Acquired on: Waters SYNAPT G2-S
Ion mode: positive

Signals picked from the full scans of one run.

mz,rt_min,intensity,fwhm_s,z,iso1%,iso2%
454.830,10.63,1.9e2,16,-,-,-
289.069,10.71,7.4e2,21,-,-,-
161.108,10.71,4.1e2,204,-,-,-
302.078,10.71,4.1e2,56,-,-,-
258.279,10.71,3.8e2,124,-,-,-
614.813,10.71,3.4e2,39,-,-,-
188.118,10.71,3.2e2,56,-,-,-
155.118,10.71,2.9e2,28,-,-,-
357.142,10.71,2.6e2,39,-,-,-
143.959,10.71,2.6e2,36,-,-,-
317.048,10.71,2.4e2,36,-,-,-
638.214,10.77,1.7e3,20,1,60,-
179.064,10.77,1.2e3,247,-,-,-
257.136,10.77,1.1e3,248,-,-,-
303.105,10.77,4.7e2,152,-,-,-
653.286,10.77,3.8e2,67,-,-,-
561.367,10.77,3.7e2,20,-,-,-
166.134,10.77,3.3e2,112,-,-,-
274.171,10.77,3.2e2,69,-,-,-
121.040,10.77,2.9e2,28,-,-,-
634.874,10.77,2.6e2,56,-,-,-
572.831,10.77,2.0e2,28,-,-,-
672.765,10.77,2.0e2,16,-,-,-
609.761,10.77,1.5e2,21,-,-,-
167.080,10.85,4.0e2,120,-,-,-
370.868,10.85,3.3e2,100,-,-,-
138.092,10.85,3.3e2,101,-,-,-
504.845,10.85,3.1e2,84,-,-,-
343.171,10.85,2.9e2,56,-,-,-
383.127,10.85,2.3e2,23,-,-,-
435.166,10.85,2.3e2,56,-,-,-
782.733,10.85,2.1e2,41,-,-,-
189.139,10.85,1.8e2,23,-,-,-
305.156,10.90,4.4e2,87,-,-,-
294.938,10.90,4.4e2,99,-,-,-
250.868,10.90,3.5e2,39,-,-,-
206.128,10.90,3.0e2,84,-,-,-
195.123,10.96,3.3e2,116,-,-,-
766.758,10.96,3.3e2,92,-,-,-
617.247,10.96,3.0e2,72,-,-,-
273.130,10.96,2.7e2,111,-,-,-
829.722,10.96,2.4e2,28,-,-,-
261.073,10.96,2.2e2,23,-,-,-
205.145,10.96,2.1e2,48,-,-,-
113.071,10.96,1.7e2,28,-,-,-
111.092,11.04,1.0e3,215,-,-,-
150.128,11.04,4.3e2,215,-,-,-
350.262,11.04,4.2e2,28,-,-,-
846.698,11.04,3.9e2,52,-,-,-
832.683,11.04,3.7e2,44,-,-,-
167.118,11.04,3.6e2,69,-,-,-
226.155,11.04,3.4e2,36,-,-,-
132.080,11.04,2.9e2,71,-,-,-
637.245,11.04,2.9e2,107,-,-,-
251.045,11.04,2.4e2,84,-,-,-
174.091,11.04,2.1e2,48,-,-,-
725.293,11.10,2.9e2,49,-,-,-
461.142,11.10,2.9e2,44,-,-,-
834.747,11.10,2.7e2,48,-,-,-
289.151,11.10,2.7e2,36,-,-,-
241.175,11.10,2.0e2,51,-,-,-
165.102,11.17,4.4e2,39,-,-,-
259.114,11.17,3.6e2,60,-,-,-
199.093,11.17,2.8e2,44,-,-,-
786.822,11.17,2.7e2,84,-,-,-
421.230,11.17,2.7e2,56,-,-,-
205.109,11.17,1.8e2,28,-,-,-
611.419,11.23,1.1e3,12,-,-,-
148.112,11.23,5.3e2,120,-,-,-
202.134,11.23,3.1e2,75,-,-,-
181.115,11.23,2.9e2,36,-,-,-
152.023,11.23,2.4e2,69,-,-,-
166.951,11.23,2.0e2,43,-,-,-
231.100,11.23,2.0e2,24,-,-,-
218.128,11.23,2.0e2,48,-,-,-
261.131,11.31,8.0e2,204,-,-,-
231.121,11.31,4.5e2,84,-,-,-
292.072,11.31,3.7e2,128,-,-,-
425.132,11.31,3.5e2,39,-,-,-
175.124,11.31,3.4e2,31,-,-,-
181.095,11.31,2.8e2,52,-,-,-
414.214,11.31,2.6e2,71,-,-,-
192.140,11.31,2.2e2,43,-,-,-
376.256,11.31,2.1e2,28,-,-,-
204.149,11.31,2.1e2,56,-,-,-
562.799,11.31,2.0e2,24,-,-,-
149.071,11.31,1.9e2,20,-,-,-
136.076,11.31,1.8e2,48,-,-,-
155.153,11.31,1.5e2,15,-,-,-
174.102,11.37,3.3e2,131,-,-,-
438.854,11.37,2.5e2,39,-,-,-
740.752,11.37,2.5e2,67,-,-,-
182.191,11.37,2.3e2,36,-,-,-
826.709,11.37,2.3e2,44,-,-,-
336.129,11.37,1.8e2,43,-,-,-
357.146,11.42,1.4e3,39,-,-,-
233.078,11.42,7.5e2,156,-,-,-
230.146,11.42,4.4e2,44,-,-,-
206.886,11.42,3.3e2,100,-,-,-
259.093,11.42,2.2e2,39,-,-,-
378.123,11.42,2.1e2,63,-,-,-
572.832,11.42,1.9e2,20,-,-,-
157.086,11.42,1.8e2,28,-,-,-
389.094,11.50,9.1e2,44,-,-,-
177.114,11.50,4.8e2,168,-,-,-
817.655,11.50,4.8e2,44,-,-,-
153.114,11.50,4.0e2,88,-,-,-
347.131,11.50,4.0e2,232,-,-,-
285.129,11.50,3.8e2,48,-,-,-
672.766,11.50,3.4e2,28,-,-,-
532.846,11.50,1.9e2,31,-,-,-
373.120,11.56,1.3e3,39,1,21,-
355.151,11.56,3.8e2,16,-,-,-
610.189,11.56,3.5e2,59,-,-,-
194.129,11.56,3.3e2,56,-,-,-
165.139,11.56,3.0e2,163,-,-,-
377.177,11.56,2.9e2,124,-,-,-
155.155,11.56,2.8e2,33,-,-,-
325.268,11.56,2.0e2,51,-,-,-
485.301,11.64,5.2e2,16,-,-,-
221.163,11.64,2.7e2,99,-,-,-
834.735,11.64,2.6e2,51,-,-,-
261.074,11.64,2.6e2,56,-,-,-
214.113,11.64,2.5e2,56,-,-,-
489.193,11.64,2.4e2,51,-,-,-
779.148,11.70,9.9e2,23,-,-,-
780.150,11.70,9.4e2,20,-,-,-
781.146,11.70,9.1e2,16,1,31,-
598.833,11.70,7.5e2,96,-,-,-
151.123,11.70,4.7e2,215,-,-,-
396.872,11.70,4.2e2,100,-,-,-
441.108,11.70,4.2e2,39,-,-,-
391.095,11.70,2.9e2,31,-,-,-
350.254,11.70,2.6e2,80,-,-,-
299.183,11.70,1.9e2,21,-,-,-
342.856,11.77,5.2e2,36,-,-,-
277.104,11.77,3.6e2,199,-,-,-
441.296,11.77,3.5e2,56,-,-,-
759.216,11.77,3.3e2,15,-,-,-
175.098,11.77,2.9e2,44,-,-,-
164.082,11.77,2.7e2,43,-,-,-
420.884,11.77,2.7e2,41,-,-,-
606.781,11.77,2.6e2,56,-,-,-
191.117,11.77,2.5e2,64,-,-,-
380.903,11.77,2.5e2,36,-,-,-
130.160,11.77,2.3e2,51,-,-,-
304.299,11.77,2.3e2,39,-,-,-
361.245,11.77,2.1e2,56,-,-,-
220.144,11.77,2.1e2,23,-,-,-
177.102,11.77,2.0e2,36,-,-,-
684.202,11.77,1.8e2,28,-,-,-
350.268,11.77,1.7e2,20,-,-,-
136.112,11.83,8.1e2,179,-,-,-
352.103,11.83,3.7e2,36,-,-,-
138.091,11.83,3.0e2,56,-,-,-
640.819,11.83,2.6e2,39,-,-,-
178.098,11.83,2.3e2,75,-,-,-
752.779,11.83,2.2e2,48,-,-,-
810.740,11.83,2.1e2,36,-,-,-
289.068,11.89,7.1e2,139,-,-,-
381.108,11.89,5.4e2,52,-,-,-
353.211,11.89,3.1e2,52,-,-,-
140.069,11.89,2.2e2,36,-,-,-
393.296,11.89,2.2e2,39,-,-,-
376.260,11.89,1.6e2,23,-,-,-
376.217,11.97,5.5e2,108,-,-,-
188.118,11.97,4.7e2,20,-,-,-
782.729,11.97,3.1e2,72,-,-,-
150.091,11.97,2.8e2,105,-,-,-
688.743,11.97,2.5e2,72,-,-,-
338.284,11.97,2.2e2,23,-,-,-
356.190,11.97,1.9e2,20,-,-,-
120.081,11.97,1.8e2,24,-,-,-
271.187,12.02,7.2e2,71,-,-,-
167.118,12.02,4.1e2,80,-,-,-
317.049,12.02,3.3e2,39,-,-,-
126.103,12.02,2.6e2,72,-,-,-
588.810,12.02,2.2e2,67,-,-,-
444.241,12.02,1.9e2,48,-,-,-
150.103,12.10,9.8e2,231,-,-,-
335.125,12.10,5.5e2,84,-,-,-
226.159,12.10,4.8e2,99,-,-,-
190.134,12.10,4.2e2,124,-,-,-
124.076,12.10,4.1e2,56,-,-,-
400.216,12.10,2.8e2,59,-,-,-
373.221,12.10,2.7e2,84,-,-,-
329.231,12.10,2.1e2,56,-,-,-
243.084,12.10,1.8e2,28,-,-,-
109.076,12.16,8.8e2,216,-,-,-
230.248,12.16,7.8e2,44,-,-,-
139.087,12.16,5.1e2,191,-,-,-
331.212,12.16,4.6e2,44,-,-,-
153.103,12.16,4.6e2,72,-,-,-
227.125,12.16,3.9e2,100,-,-,-
245.114,12.16,3.5e2,51,-,-,-
787.583,12.16,3.4e2,28,-,-,-
179.129,12.16,3.2e2,31,-,-,-
208.143,12.16,1.9e2,36,-,-,-
421.235,12.16,1.4e2,15,-,-,-
174.938,12.24,1.2e3,159,-,-,-
